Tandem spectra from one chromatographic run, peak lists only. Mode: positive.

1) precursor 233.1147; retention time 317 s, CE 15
# m/z;Int.
213.9733;125
203.9269;171
174.8790;117
173.9277;109
168.9253;233
151.9250;190
150.9157;498
149.9081;658
132.9053;1000
130.9087;167

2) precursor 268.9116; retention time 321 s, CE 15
# m/z;Int.
253.0269;628
210.8819;609
192.8673;471
184.9505;609
169.8623;903
155.8568;511
134.9904;844
132.9005;1000
131.9881;648
129.0728;942

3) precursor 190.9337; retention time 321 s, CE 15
# m/z;Int.
152.9541;259
152.9082;165
150.9135;282
135.0462;1000
132.9066;471
115.9506;318

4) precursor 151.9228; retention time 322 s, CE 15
# m/z;Int.
113.9678;1000
113.9636;670
93.0143;272

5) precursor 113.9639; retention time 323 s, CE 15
# m/z;Int.
106.9514;583
106.8666;312
95.0844;875
91.9515;500
85.8855;1000
74.9366;323
63.0620;667
61.0516;583
55.0697;469

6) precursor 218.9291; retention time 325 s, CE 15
# m/z;Int.
212.8767;727
173.8391;969
171.9193;909
140.0649;757
138.9648;909
133.0675;818
132.9045;1000
128.0573;636
122.9483;636
84.9585;727

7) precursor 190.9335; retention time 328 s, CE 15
# m/z;Int.
179.9242;676
171.9830;676
150.9138;838
132.9015;406
107.0511;537
106.0657;1000
92.0578;432
77.0355;703

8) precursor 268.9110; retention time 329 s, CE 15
# m/z;Int.
258.8431;364
212.8758;610
211.8209;364
210.8814;1000
191.9276;364
185.8951;506
172.8632;364
167.9128;493
139.8683;351
133.0951;334

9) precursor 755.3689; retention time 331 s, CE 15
# m/z;Int.
753.3497;485
751.1065;856
682.8323;539
643.9836;1000
424.1962;485
401.4227;353
213.0886;383
203.0645;341
169.1775;347
129.1036;509

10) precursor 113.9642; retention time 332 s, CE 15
# m/z;Int.
88.5795;1000

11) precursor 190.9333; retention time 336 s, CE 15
# m/z;Int.
176.8950;1000
148.9033;786
139.8612;1000
135.0437;893
132.9060;633
107.0471;571
93.0685;679

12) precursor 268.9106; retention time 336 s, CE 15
# m/z;Int.
266.7875;746
209.9379;463
198.9310;567
192.8733;1000
167.9065;657
159.9036;358
146.8800;388
143.8584;612
135.8703;731
132.9037;746

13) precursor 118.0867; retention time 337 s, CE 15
# m/z;Int.
118.0873;760
102.2068;962
80.8435;1000

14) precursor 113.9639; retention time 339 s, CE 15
# m/z;Int.
108.7245;628
95.3888;651
87.5946;744
80.8111;837
79.8354;930
74.9352;883
65.5235;581
62.7810;791
54.8644;604
51.7006;1000

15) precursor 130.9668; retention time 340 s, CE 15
# m/z;Int.
98.9624;1000

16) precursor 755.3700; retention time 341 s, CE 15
# m/z;Int.
714.6465;943
657.3399;698
605.5740;736
590.2861;943
511.2494;717
345.1913;1000
184.0737;660
159.0770;830
130.1563;696
89.0390;906

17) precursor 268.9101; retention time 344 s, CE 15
# m/z;Int.
209.8743;844
190.8910;733
189.9432;645
161.9022;645
157.8940;1000
156.8887;531
155.8579;556
150.9131;645
101.9411;645
97.9713;822

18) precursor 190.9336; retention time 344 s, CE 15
# m/z;Int.
148.8982;516
146.0665;414
132.9057;253
132.9019;1000
118.9423;492
107.0495;639
95.0712;664

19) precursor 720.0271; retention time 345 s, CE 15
# m/z;Int.
594.5849;783
581.1868;783
513.4702;617
452.3716;617
427.2118;1000
282.0548;667
263.1391;533
184.0960;800
173.1305;650
127.0331;550

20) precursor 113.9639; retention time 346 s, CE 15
# m/z;Int.
108.0914;514
98.1252;385
88.0847;502
74.9276;385
71.1008;1000

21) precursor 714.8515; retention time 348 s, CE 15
# m/z;Int.
674.0082;495
635.8401;1000
634.5976;495
630.8440;371
628.0079;419
603.5280;562
587.6421;467
560.2590;371
361.0385;467
86.0980;412

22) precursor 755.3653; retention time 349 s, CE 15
# m/z;Int.
704.6711;730
673.4582;683
597.8208;793
560.2882;889
517.7351;1000
376.2236;667
372.6991;873
289.1025;730
274.1043;889
110.0732;920

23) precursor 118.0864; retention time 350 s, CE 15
# m/z;Int.
118.0828;1000
80.1218;924
76.9357;851

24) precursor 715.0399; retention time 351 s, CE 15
# m/z;Int.
715.0398;335
708.0692;293
704.8828;440
687.8232;267
678.1848;429
633.6727;1000
478.0740;382
320.0400;309
295.9402;283
57.9877;277

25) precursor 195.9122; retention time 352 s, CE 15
# m/z;Int.
168.0781;574
157.0871;647
156.9574;397
138.9625;244
117.9309;279
114.0800;291
113.9615;485
96.0667;320
72.9519;287
72.9373;1000

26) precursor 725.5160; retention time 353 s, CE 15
# m/z;Int.
725.5176;716
706.3668;1000
703.3365;453
698.3600;554
676.8370;527
644.8773;378
616.8257;358
616.3360;412
479.2504;358
320.7471;324

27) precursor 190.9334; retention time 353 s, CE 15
# m/z;Int.
173.9324;299
152.9119;619
147.0454;355
132.9042;619
108.0536;640
107.0496;1000

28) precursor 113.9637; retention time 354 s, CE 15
# m/z;Int.
98.9307;577
98.0800;1000
96.0531;577
93.9948;692
68.0824;885
56.9489;539

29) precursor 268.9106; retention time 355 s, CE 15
# m/z;Int.
246.2816;678
223.0140;653
212.0699;803
183.0919;803
170.8645;678
149.9096;676
140.8756;653
139.9934;803
132.9033;1000
129.9759;728

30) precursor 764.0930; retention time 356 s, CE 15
# m/z;Int.
744.0140;455
715.3637;1000
673.6368;329
666.0511;301
641.6334;357
566.2510;308
506.5568;287
243.1735;280
239.1816;287
111.8639;378

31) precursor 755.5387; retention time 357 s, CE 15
# m/z;Int.
726.7155;506
667.3461;559
585.1785;455
567.8010;662
518.2557;403
485.2879;468
383.1916;468
352.8207;428
157.0559;1000
86.0979;610

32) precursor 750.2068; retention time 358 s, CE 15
# m/z;Int.
750.2021;506
698.2010;1000
666.8578;597
652.6051;624
623.5905;545
591.2828;831
576.8164;896
337.1860;493
276.0162;610
215.0926;584

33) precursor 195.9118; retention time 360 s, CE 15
# m/z;Int.
167.9215;1000
163.9937;536
147.9346;643
124.8947;893
120.9512;571
117.9594;536
116.9291;679
116.8795;714
113.9619;607
88.9525;807

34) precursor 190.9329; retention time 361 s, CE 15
# m/z;Int.
169.9589;1000
168.9277;400
158.0709;683
146.9317;543
121.0904;486
115.9778;714
115.9659;486
77.0377;679
72.0192;486

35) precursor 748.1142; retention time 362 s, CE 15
# m/z;Int.
746.3645;731
742.7662;750
725.5585;740
720.6136;683
720.1868;1000
703.7604;702
687.8450;721
635.0840;846
626.5928;721
70.0652;971

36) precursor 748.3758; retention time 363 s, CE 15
# m/z;Int.
745.7513;658
743.6372;1000
740.2349;886
693.8179;759
692.4916;752
634.8314;624
549.8056;638
344.9777;644
196.1469;624
149.8362;785

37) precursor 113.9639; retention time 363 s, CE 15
# m/z;Int.
93.9313;355
89.1202;911
53.2257;1000

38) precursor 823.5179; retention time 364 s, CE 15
# m/z;Int.
808.5519;571
807.4135;675
758.9637;649
758.3784;747
742.8740;714
678.3616;513
603.9574;468
551.5930;545
432.0583;734
86.0957;1000

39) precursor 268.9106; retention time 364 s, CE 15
# m/z;Int.
266.7928;354
213.0493;428
171.8555;354
156.8532;521
155.8584;332
150.9157;380
150.9113;1000
132.9911;521
120.0837;428
89.0092;484

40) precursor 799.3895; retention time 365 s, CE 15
# m/z;Int.
757.8917;655
739.9705;916
739.8279;619
699.2571;833
695.6691;690
681.5416;952
668.9789;857
230.0776;679
184.0735;1000
136.0766;774

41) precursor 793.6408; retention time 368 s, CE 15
# m/z;Int.
793.6409;704
792.0799;884
791.9777;888
791.9583;1000
791.8589;646
791.7555;753
789.0464;486
784.6264;482
780.0591;570
129.1019;545

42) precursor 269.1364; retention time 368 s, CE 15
# m/z;Int.
240.2143;484
210.8828;984
206.8777;500
191.0328;709
185.8269;548
181.0772;500
161.9429;661
155.8596;1000
155.0883;968
139.8644;709

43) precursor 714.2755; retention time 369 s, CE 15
# m/z;Int.
712.0424;795
706.8820;807
698.0446;761
693.3870;841
691.2079;1000
690.7137;716
682.3785;966
634.5794;716
347.7601;807
84.0826;685

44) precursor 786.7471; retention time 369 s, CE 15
# m/z;Int.
782.9064;92
777.4252;132
747.2636;132
728.8784;103
677.3725;230
642.6518;89
433.1017;98
425.2042;139
184.0743;1000
168.1022;92

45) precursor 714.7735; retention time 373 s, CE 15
# m/z;Int.
713.0826;895
703.6295;671
699.0482;643
696.7040;832
690.3694;566
667.1115;538
571.9633;951
136.0761;573
129.1020;1000
91.0550;580

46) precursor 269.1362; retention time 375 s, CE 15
# m/z;Int.
114.9739;545
114.9311;555
101.0521;679
92.0969;692
76.8920;1000
75.0421;907
70.9926;619
70.9324;528
69.0936;736
64.8834;508

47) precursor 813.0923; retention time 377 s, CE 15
# m/z;Int.
775.9390;500
740.1255;644
739.7921;525
710.9112;922
184.0719;844
136.0761;632
129.1039;866
120.0804;635
110.0731;871
84.0810;1000

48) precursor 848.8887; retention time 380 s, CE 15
# m/z;Int.
845.3843;536
827.8648;580
822.6401;572
805.7392;458
735.6616;493
732.9123;509
716.7539;473
136.0760;552
120.0802;1000
110.0711;709

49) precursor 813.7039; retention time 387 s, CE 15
# m/z;Int.
800.4075;71
783.0160;66
688.3724;106
631.9285;173
612.7807;72
247.1264;69
185.0777;89
184.0736;1000
136.0744;78
86.0965;128

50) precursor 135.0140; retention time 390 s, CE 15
# m/z;Int.
119.0708;184
101.1049;1000
96.9623;190
81.9893;122

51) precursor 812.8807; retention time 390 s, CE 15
# m/z;Int.
810.9169;92
808.7897;115
796.4776;52
737.7365;117
662.9172;73
626.9625;56
184.0731;1000
125.0015;76
110.0714;59
86.0959;89

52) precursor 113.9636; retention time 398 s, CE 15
# m/z;Int.
69.1726;1000

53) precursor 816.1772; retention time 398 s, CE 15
# m/z;Int.
779.3550;136
710.3105;149
699.7892;294
631.9727;144
454.1726;131
186.0775;197
184.0735;1000
139.0531;149
136.0759;210
86.0953;197

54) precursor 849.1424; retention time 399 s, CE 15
# m/z;Int.
808.2352;1000
798.5404;925
795.2952;842
781.1536;783
744.7467;800
739.6663;958
712.6166;875
500.2422;967
167.0839;725
84.0431;850

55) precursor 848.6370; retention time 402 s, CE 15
# m/z;Int.
831.5710;522
777.6173;528
740.3442;751
684.3946;702
677.5255;497
661.0947;534
496.9173;727
181.0611;696
145.9933;1000
86.0969;537

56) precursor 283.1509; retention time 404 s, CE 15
# m/z;Int.
283.1523;594
165.0179;344
142.1428;810
141.8346;273
127.9081;284
92.9307;849
68.9685;336
68.0178;653
54.0844;1000
52.9855;449

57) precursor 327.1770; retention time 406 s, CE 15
# m/z;Int.
327.1768;565
315.0487;282
247.8408;136
245.8911;133
229.8845;126
227.8845;1000
209.8782;595
209.8714;772
198.8590;143
123.0810;126

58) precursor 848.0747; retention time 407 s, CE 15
# m/z;Int.
816.3722;904
794.3653;809
757.9848;787
745.0372;787
723.1302;840
648.3427;1000
617.8306;979
608.7830;947
319.1580;840
84.0812;755

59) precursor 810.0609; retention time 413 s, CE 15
# m/z;Int.
799.6735;79
777.2723;43
740.8098;35
668.8329;43
185.0788;36
184.0742;1000
129.1015;29
125.0007;56
86.0962;110
50.9147;30

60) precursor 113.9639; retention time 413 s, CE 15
# m/z;Int.
67.2082;1000

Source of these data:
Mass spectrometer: Waters SYNAPT G2-S
